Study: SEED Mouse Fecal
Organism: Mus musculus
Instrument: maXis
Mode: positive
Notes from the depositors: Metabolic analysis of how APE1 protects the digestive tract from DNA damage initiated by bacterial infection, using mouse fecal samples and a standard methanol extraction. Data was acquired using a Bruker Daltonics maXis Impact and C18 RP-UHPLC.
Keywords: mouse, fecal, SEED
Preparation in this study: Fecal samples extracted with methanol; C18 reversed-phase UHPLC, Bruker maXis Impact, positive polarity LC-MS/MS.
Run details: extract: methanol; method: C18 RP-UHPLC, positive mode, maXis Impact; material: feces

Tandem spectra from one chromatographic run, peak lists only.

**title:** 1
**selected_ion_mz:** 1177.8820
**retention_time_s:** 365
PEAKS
339.2675 [0.06]
357.2782 [1.00]
358.2816 [0.25]
359.2848 [0.03]
375.2887 [0.15]
376.2918 [0.04]
767.5795 [0.02]
785.5903 [0.09]
786.5934 [0.05]

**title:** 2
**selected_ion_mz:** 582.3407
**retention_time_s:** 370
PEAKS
128.0491 [0.04]
146.0597 [1.00]
147.0628 [0.10]
159.1160 [0.02]
162.0549 [0.02]
174.0546 [0.68]
175.0573 [0.08]
192.0648 [0.96]
193.0682 [0.13]
227.1427 [0.02]
245.1524 [0.06]
247.1671 [0.03]
259.1698 [0.02]
273.1837 [0.02]
337.2520 [0.04]
355.2623 [0.68]
356.2664 [0.20]
357.2692 [0.03]

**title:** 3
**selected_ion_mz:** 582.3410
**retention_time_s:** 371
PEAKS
128.0483 [0.03]
145.1000 [0.02]
146.0595 [1.00]
147.0630 [0.12]
159.1167 [0.02]
174.0544 [0.63]
175.0577 [0.07]
192.0647 [0.83]
193.0681 [0.08]
199.1471 [0.02]
227.1415 [0.02]
245.1534 [0.05]
247.1690 [0.02]
337.2514 [0.04]
355.2623 [0.67]
356.2654 [0.16]
357.2704 [0.02]

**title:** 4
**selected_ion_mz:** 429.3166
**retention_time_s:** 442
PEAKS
85.0282 [0.01]
95.0851 [0.01]
109.1000 [0.01]
123.0407 [0.01]
123.0807 [0.01]
137.0947 [0.02]
163.0747 [0.01]
165.0899 [0.25]
166.0934 [0.02]
177.0886 [0.01]
205.1206 [0.01]
311.2929 [0.02]
429.3165 [1.00]

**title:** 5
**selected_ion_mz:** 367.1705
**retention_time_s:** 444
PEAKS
109.0644 [0.06]
109.1003 [0.13]
121.0997 [0.10]
123.0430 [1.00]
123.0786 [0.07]
124.0471 [0.11]
135.0789 [0.05]
137.0570 [0.11]
137.0958 [0.05]
138.0619 [0.10]
151.0721 [0.05]
163.0727 [0.09]
165.0467 [0.06]
183.0624 [0.13]
195.0975 [0.07]
209.0766 [0.15]
255.1187 [0.06]
365.1908 [0.14]

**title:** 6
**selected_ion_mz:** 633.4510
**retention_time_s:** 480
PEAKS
123.0407 [0.18]
137.0548 [0.08]
181.0832 [0.09]
191.0661 [0.07]
193.0815 [0.11]
195.0977 [0.10]
197.0770 [0.10]
209.0770 [0.12]
211.0923 [0.09]
223.0942 [0.06]
237.1062 [0.08]
255.1165 [0.10]
295.1486 [0.08]
313.1602 [0.09]
329.1546 [0.17]
631.3221 [0.07]
631.4430 [0.10]
633.4515 [1.00]

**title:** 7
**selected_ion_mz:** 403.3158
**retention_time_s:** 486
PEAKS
97.0647 [0.11]
101.0598 [0.06]
123.0397 [0.14]
123.0804 [0.16]
137.0542 [0.10]
163.0385 [0.07]
179.1028 [0.08]
181.0845 [0.06]
183.0606 [0.08]
197.0764 [0.18]
203.0686 [0.17]
211.0924 [0.08]
255.1196 [0.15]
271.1044 [0.06]
277.1420 [0.08]
401.2082 [0.06]
401.3034 [0.06]
403.3137 [1.00]

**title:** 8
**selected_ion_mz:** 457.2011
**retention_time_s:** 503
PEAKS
109.0991 [0.05]
119.0834 [0.05]
121.1001 [0.07]
123.0408 [0.21]
137.0547 [0.12]
179.0652 [0.06]
179.1035 [0.06]
181.0821 [0.12]
183.0629 [0.06]
193.0815 [0.08]
197.0739 [0.07]
209.0761 [0.08]
237.1107 [0.06]
251.1237 [0.07]
255.1185 [0.14]
267.1185 [0.06]
269.1328 [0.06]
455.3309 [1.00]

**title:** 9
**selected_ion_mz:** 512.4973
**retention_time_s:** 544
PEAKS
88.0749 [0.08]
121.0614 [0.06]
123.0401 [0.18]
137.0570 [0.08]
181.0829 [0.10]
193.0808 [0.08]
197.0765 [0.11]
209.0756 [0.10]
237.1066 [0.09]
251.1212 [0.06]
256.2606 [1.00]
257.2643 [0.21]
267.1181 [0.07]
274.2722 [0.09]
283.2599 [0.93]
284.2640 [0.18]
311.2938 [0.10]
512.4990 [0.93]

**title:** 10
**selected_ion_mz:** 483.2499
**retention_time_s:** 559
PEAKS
123.0402 [1.00]
123.1128 [0.30]
137.0559 [0.52]
137.0939 [0.35]
177.0861 [0.29]
179.1023 [0.32]
181.0826 [0.57]
193.0819 [0.45]
195.0965 [0.48]
197.0767 [0.38]
209.0753 [0.31]
221.1121 [0.34]
223.0916 [0.43]
235.1288 [0.36]
237.1070 [0.88]
251.1235 [0.32]
481.2345 [0.35]
483.2463 [0.42]

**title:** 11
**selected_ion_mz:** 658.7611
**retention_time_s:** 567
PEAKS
123.0392 [0.25]
123.0798 [0.08]
137.0543 [0.20]
179.0632 [0.08]
181.0806 [0.14]
183.0611 [0.10]
195.0958 [0.15]
197.0762 [0.17]
209.0736 [0.18]
211.0884 [0.08]
221.1101 [0.10]
223.0876 [0.09]
255.1165 [0.13]
311.1419 [0.09]
329.1513 [0.14]
341.1508 [0.11]
343.1657 [0.08]
658.7581 [1.00]

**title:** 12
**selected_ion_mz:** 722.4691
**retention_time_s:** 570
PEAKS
115.0742 [0.05]
123.0391 [0.17]
133.0847 [0.06]
137.0566 [0.08]
181.0828 [0.08]
183.0582 [0.06]
193.0798 [0.07]
195.0978 [0.06]
197.0776 [0.09]
209.0744 [0.06]
211.0915 [0.07]
223.0923 [0.05]
237.1075 [0.06]
251.1227 [0.05]
255.1182 [0.10]
329.1525 [0.09]
403.1891 [0.09]
722.4688 [1.00]

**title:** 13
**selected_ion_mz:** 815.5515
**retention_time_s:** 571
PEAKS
117.0893 [0.02]
123.0408 [0.03]
133.0850 [0.03]
137.0556 [0.02]
175.1315 [0.01]
195.0982 [0.02]
197.0774 [0.02]
211.0909 [0.02]
253.1008 [0.02]
267.1201 [0.01]
295.1497 [0.01]
329.1506 [0.01]
447.2881 [0.02]
505.3295 [0.02]
563.3668 [0.01]
621.4127 [0.01]
679.4531 [0.01]
815.5525 [1.00]

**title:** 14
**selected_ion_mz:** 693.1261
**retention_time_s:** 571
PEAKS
123.0408 [0.08]
123.0792 [0.05]
133.0862 [0.05]
137.0564 [0.07]
181.0831 [0.08]
193.0817 [0.05]
195.0962 [0.05]
197.0771 [0.09]
209.0746 [0.05]
221.1152 [0.05]
237.1069 [0.07]
251.1240 [0.05]
255.1162 [0.06]
271.1132 [0.05]
329.1546 [0.12]
341.1537 [0.05]
385.1810 [0.06]
693.1197 [1.00]

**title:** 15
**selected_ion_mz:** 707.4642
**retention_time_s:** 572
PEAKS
117.0881 [0.04]
123.0407 [0.14]
123.0801 [0.04]
137.0563 [0.08]
181.0815 [0.11]
193.0825 [0.05]
195.0963 [0.06]
197.0780 [0.06]
237.1065 [0.05]
253.1020 [0.04]
255.1170 [0.08]
271.1153 [0.05]
295.1505 [0.06]
329.1563 [0.10]
385.1820 [0.05]
387.1971 [0.06]
401.1760 [0.05]
707.4615 [1.00]

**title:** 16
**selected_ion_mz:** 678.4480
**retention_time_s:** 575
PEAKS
123.0406 [0.10]
137.0554 [0.06]
181.0803 [0.04]
193.0818 [0.05]
195.0981 [0.04]
197.0755 [0.07]
209.0767 [0.06]
211.0940 [0.06]
223.0905 [0.05]
237.1083 [0.06]
251.1233 [0.04]
255.1182 [0.04]
313.1579 [0.04]
329.1563 [0.08]
675.4271 [0.04]
675.5196 [0.05]
675.6788 [0.05]
678.4444 [1.00]

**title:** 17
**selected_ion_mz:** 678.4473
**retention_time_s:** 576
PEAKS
123.0401 [0.10]
123.0797 [0.04]
137.0544 [0.04]
179.0667 [0.05]
181.0819 [0.06]
195.0999 [0.04]
197.0755 [0.07]
211.0944 [0.04]
221.1127 [0.04]
237.1051 [0.04]
251.1226 [0.04]
255.1189 [0.05]
329.1559 [0.06]
341.1534 [0.05]
345.1492 [0.04]
675.4260 [0.04]
675.5153 [0.05]
678.4453 [1.00]

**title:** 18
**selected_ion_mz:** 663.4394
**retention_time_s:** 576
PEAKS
117.0885 [0.04]
123.0400 [0.15]
123.0810 [0.04]
133.0839 [0.04]
137.0569 [0.08]
181.0824 [0.05]
183.0599 [0.04]
193.0816 [0.05]
195.0983 [0.07]
197.0777 [0.09]
209.0755 [0.04]
221.1148 [0.03]
223.0901 [0.03]
329.1564 [0.08]
660.5155 [0.05]
661.3812 [0.04]
661.5294 [0.05]
663.4359 [1.00]

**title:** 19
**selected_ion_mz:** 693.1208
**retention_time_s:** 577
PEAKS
123.0409 [0.31]
123.0787 [0.10]
137.0538 [0.15]
181.0805 [0.11]
193.0833 [0.14]
195.0978 [0.10]
197.0758 [0.14]
211.0930 [0.12]
255.1163 [0.12]
267.1158 [0.11]
295.1475 [0.09]
323.1454 [0.10]
329.1561 [0.21]
385.1841 [0.14]
387.1952 [0.13]
403.1874 [0.11]
691.4891 [0.09]
693.1194 [1.00]

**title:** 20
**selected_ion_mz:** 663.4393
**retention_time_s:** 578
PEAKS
123.0401 [0.11]
137.0564 [0.09]
181.0817 [0.10]
193.0810 [0.05]
195.0972 [0.08]
197.0763 [0.10]
223.0922 [0.04]
237.1097 [0.05]
255.1171 [0.06]
323.1437 [0.04]
327.1394 [0.04]
329.1564 [0.07]
341.1539 [0.05]
403.1888 [0.04]
447.2914 [0.04]
660.5147 [0.05]
661.5241 [0.05]
663.4346 [1.00]

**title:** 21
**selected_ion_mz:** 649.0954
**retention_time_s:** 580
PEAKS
123.0406 [0.13]
123.0781 [0.04]
137.0561 [0.05]
181.0818 [0.05]
195.0972 [0.06]
197.0780 [0.07]
209.0772 [0.04]
211.0895 [0.04]
237.1078 [0.04]
253.1048 [0.04]
255.1160 [0.10]
271.1116 [0.04]
295.1482 [0.04]
329.1528 [0.12]
341.1526 [0.05]
345.1502 [0.04]
647.4496 [0.06]
649.0932 [1.00]

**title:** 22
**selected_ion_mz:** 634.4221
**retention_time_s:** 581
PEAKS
123.0396 [0.09]
137.0557 [0.07]
181.0812 [0.08]
193.0802 [0.07]
195.0956 [0.08]
197.0756 [0.12]
223.0907 [0.06]
237.1077 [0.06]
255.1192 [0.08]
313.1571 [0.05]
325.1575 [0.05]
329.1534 [0.19]
631.4061 [0.06]
631.4853 [0.06]
631.5200 [0.08]
631.6487 [0.07]
631.8959 [0.05]
634.4186 [1.00]

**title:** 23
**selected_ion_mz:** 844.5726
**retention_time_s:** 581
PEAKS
123.0409 [0.03]
133.0852 [0.02]
137.0553 [0.01]
181.0842 [0.01]
195.0981 [0.01]
197.0760 [0.02]
295.1468 [0.01]
329.1553 [0.01]
369.1876 [0.01]
447.2900 [0.02]
505.3306 [0.02]
563.3697 [0.01]
621.4150 [0.01]
679.4513 [0.02]
737.4965 [0.02]
790.5157 [0.01]
795.5322 [0.01]
844.5720 [1.00]

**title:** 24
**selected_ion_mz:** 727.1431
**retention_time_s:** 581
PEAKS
123.0391 [0.06]
123.0783 [0.03]
133.0835 [0.04]
137.0553 [0.06]
179.0658 [0.03]
181.0810 [0.05]
193.0805 [0.06]
195.0965 [0.04]
197.0778 [0.05]
209.0757 [0.05]
211.0900 [0.03]
237.1071 [0.05]
253.1030 [0.03]
255.1177 [0.04]
295.1501 [0.03]
329.1571 [0.04]
725.3333 [0.03]
727.1398 [1.00]

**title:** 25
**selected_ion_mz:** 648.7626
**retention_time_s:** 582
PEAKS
123.0399 [0.21]
137.0554 [0.09]
181.0801 [0.08]
183.0603 [0.09]
193.0815 [0.10]
195.0972 [0.16]
197.0763 [0.19]
209.0753 [0.10]
211.0911 [0.07]
223.0911 [0.10]
237.1054 [0.09]
251.1208 [0.08]
255.1151 [0.08]
271.1098 [0.07]
329.1530 [0.22]
341.1505 [0.07]
645.5356 [0.07]
648.7578 [1.00]

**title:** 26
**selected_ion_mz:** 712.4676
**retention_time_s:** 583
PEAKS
117.0903 [0.03]
123.0392 [0.09]
137.0554 [0.06]
179.1034 [0.04]
181.0799 [0.06]
195.0975 [0.04]
197.0755 [0.07]
209.0783 [0.04]
211.0920 [0.04]
223.0936 [0.03]
237.1062 [0.03]
251.1224 [0.03]
255.1174 [0.06]
271.1111 [0.04]
329.1521 [0.08]
351.1773 [0.03]
385.1761 [0.03]
712.4655 [1.00]

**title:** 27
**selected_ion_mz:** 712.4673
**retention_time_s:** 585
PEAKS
123.0404 [0.09]
133.0835 [0.04]
137.0559 [0.05]
181.0804 [0.04]
193.0805 [0.04]
195.0975 [0.05]
197.0760 [0.07]
209.0775 [0.05]
237.1064 [0.04]
251.1245 [0.04]
253.0992 [0.04]
255.1168 [0.05]
283.1134 [0.03]
311.1413 [0.04]
313.1557 [0.03]
329.1527 [0.07]
385.1779 [0.04]
712.4651 [1.00]

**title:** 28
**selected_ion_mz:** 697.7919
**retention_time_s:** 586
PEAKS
117.0896 [0.03]
123.0401 [0.07]
137.0560 [0.07]
165.0495 [0.02]
181.0806 [0.04]
193.0805 [0.03]
195.0960 [0.03]
197.0743 [0.07]
209.0748 [0.05]
211.0914 [0.04]
237.1071 [0.04]
253.0998 [0.03]
255.1159 [0.05]
311.1425 [0.02]
329.1521 [0.03]
341.1472 [0.04]
351.1776 [0.02]
697.7885 [1.00]

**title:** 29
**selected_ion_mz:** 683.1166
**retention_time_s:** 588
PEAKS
123.0400 [0.10]
123.0781 [0.03]
137.0561 [0.04]
181.0811 [0.07]
193.0817 [0.03]
197.0756 [0.07]
209.0771 [0.03]
223.0905 [0.04]
237.1063 [0.03]
255.1171 [0.04]
267.1137 [0.02]
325.1536 [0.03]
329.1527 [0.04]
341.1515 [0.02]
369.1822 [0.03]
389.2462 [0.03]
681.3372 [0.03]
683.1136 [1.00]

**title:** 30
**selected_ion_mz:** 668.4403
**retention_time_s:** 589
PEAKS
123.0393 [0.10]
137.0536 [0.04]
175.1299 [0.03]
181.0807 [0.05]
193.0807 [0.04]
197.0760 [0.07]
209.0741 [0.03]
211.0917 [0.04]
221.1108 [0.03]
223.0904 [0.04]
237.1061 [0.07]
251.1213 [0.03]
255.1163 [0.04]
295.1471 [0.03]
307.1467 [0.04]
311.1447 [0.04]
329.1539 [0.05]
668.4382 [1.00]
